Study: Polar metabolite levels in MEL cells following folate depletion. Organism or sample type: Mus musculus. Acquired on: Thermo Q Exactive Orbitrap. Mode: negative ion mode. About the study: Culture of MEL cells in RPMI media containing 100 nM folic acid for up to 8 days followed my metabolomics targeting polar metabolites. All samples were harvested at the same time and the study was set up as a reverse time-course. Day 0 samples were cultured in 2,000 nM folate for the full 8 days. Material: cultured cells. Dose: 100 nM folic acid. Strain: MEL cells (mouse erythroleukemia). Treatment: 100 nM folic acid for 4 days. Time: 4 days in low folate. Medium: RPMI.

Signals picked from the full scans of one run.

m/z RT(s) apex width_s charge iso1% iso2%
125.901 882 5.3e4 43 - - -
196.977 883 2.7e4 15 - - -
101.025 885 2.9e5 9 - - -
220.937 885 4.5e4 214 - - -
298.915 892 7.3e4 187 - - -
505.991 892 4.4e4 67 - - -
135.030 895 1.9e5 57 - - -
94.978 895 2.7e4 21 - - -
116.929 897 4.0e5 9 - - -
117.020 903 2.6e5 27 - - -
272.884 903 2.4e5 72 - - -
121.030 903 1.7e5 57 - - -
195.906 903 1.2e5 213 - - -
273.884 903 5.2e4 57 - - -
350.862 903 4.6e4 45 - - -
112.938 904 6.0e4 12 - - -
194.941 904 3.6e4 176 - - -
192.912 909 4.4e4 229 - - -
96.970 916 3.7e5 15 - - -
110.025 916 2.5e5 20 - - -
95.980 918 2.0e5 23 - - -
297.918 921 2.9e4 125 - - -
116.960 922 1.3e5 131 - - -
125.900 924 3.9e4 15 - - -
96.978 928 1.2e5 14 - - -
238.893 928 7.8e4 18 - - -
117.020 930 2.5e5 11 - - -
90.972 931 3.3e5 26 - - -
318.859 933 4.3e4 18 - - -
125.900 936 3.7e4 39 - - -
110.025 937 2.6e5 17 - - -
96.970 939 3.5e5 15 - - -
111.009 939 3.2e5 142 - - -
117.020 939 2.5e5 8 - - -
88.004 939 9.4e4 57 - - -
105.020 940 1.7e5 20 - - -
130.088 940 1.5e5 30 - - -
96.978 940 1.2e5 12 - - -
320.897 942 5.6e4 169 - - -
96.978 945 1.2e5 9 - - -
128.036 949 5.3e5 21 - - -
96.970 949 3.3e5 18 - - -
117.020 949 2.3e5 9 - - -
116.929 957 3.1e5 14 - - -
360.890 957 2.6e4 164 - - -
125.900 960 3.5e4 18 - - -
96.970 961 3.2e5 9 - - -
96.978 961 1.2e5 12 - - -
121.030 966 1.6e5 109 - - -
101.025 969 3.0e5 9 - - -
110.025 969 2.6e5 38 - - -
128.036 972 5.1e5 9 - - -
90.972 972 3.4e5 71 - - -
105.020 972 1.7e5 15 - - -
96.970 973 3.2e5 8 - - -
135.030 973 1.9e5 54 - - -
122.968 973 1.7e5 135 - - -
101.025 975 3.2e5 18 - - -
101.025 976 2.4e5 8 - - -
99.009 979 1.6e5 8 - - -
134.048 981 6.1e4 63 - - -
125.900 981 2.7e4 14 - - -
96.978 984 1.3e5 26 - - -
88.004 986 9.1e4 17 - - -
117.020 987 2.4e5 17 - - -
105.020 987 1.7e5 17 - - -
99.009 987 1.6e5 11 - - -
75.009 987 1.4e5 104 - - -
125.901 987 2.9e4 11 - - -
236.954 992 3.2e4 208 - - -
101.025 996 2.7e5 11 - - -
125.900 996 2.6e4 8 - - -
96.970 999 3.2e5 38 - - -
99.009 999 1.6e5 51 - - -
101.025 1001 2.8e5 6 - - -
88.004 1001 8.6e4 153 - - -
96.978 1002 1.1e5 18 - - -
116.929 1004 3.6e5 20 - - -
105.020 1005 1.7e5 14 - - -
101.025 1007 3.0e5 6 - - -
414.847 1007 3.7e4 202 - - -
125.900 1008 2.8e4 18 - - -
116.929 1010 4.2e5 8 - - -
101.025 1016 3.0e5 8 - - -
96.970 1017 3.2e5 30 - - -
110.025 1017 2.5e5 33 - - -
117.020 1017 2.4e5 41 - - -
96.978 1017 1.2e5 20 - - -
105.020 1019 1.6e5 11 - - -
101.025 1020 2.7e5 15 - - -
131.072 1020 3.0e4 56 - - -
110.025 1022 2.5e5 32 - - -
116.929 1025 4.2e5 17 - - -
95.980 1025 2.1e5 79 - - -
117.929 1026 5.6e4 151 - - -
196.904 1026 3.6e4 113 - - -
125.901 1026 3.5e4 9 - - -
90.972 1028 3.2e5 20 - - -
135.030 1028 1.7e5 38 - - -
314.887 1028 1.0e5 216 - - -
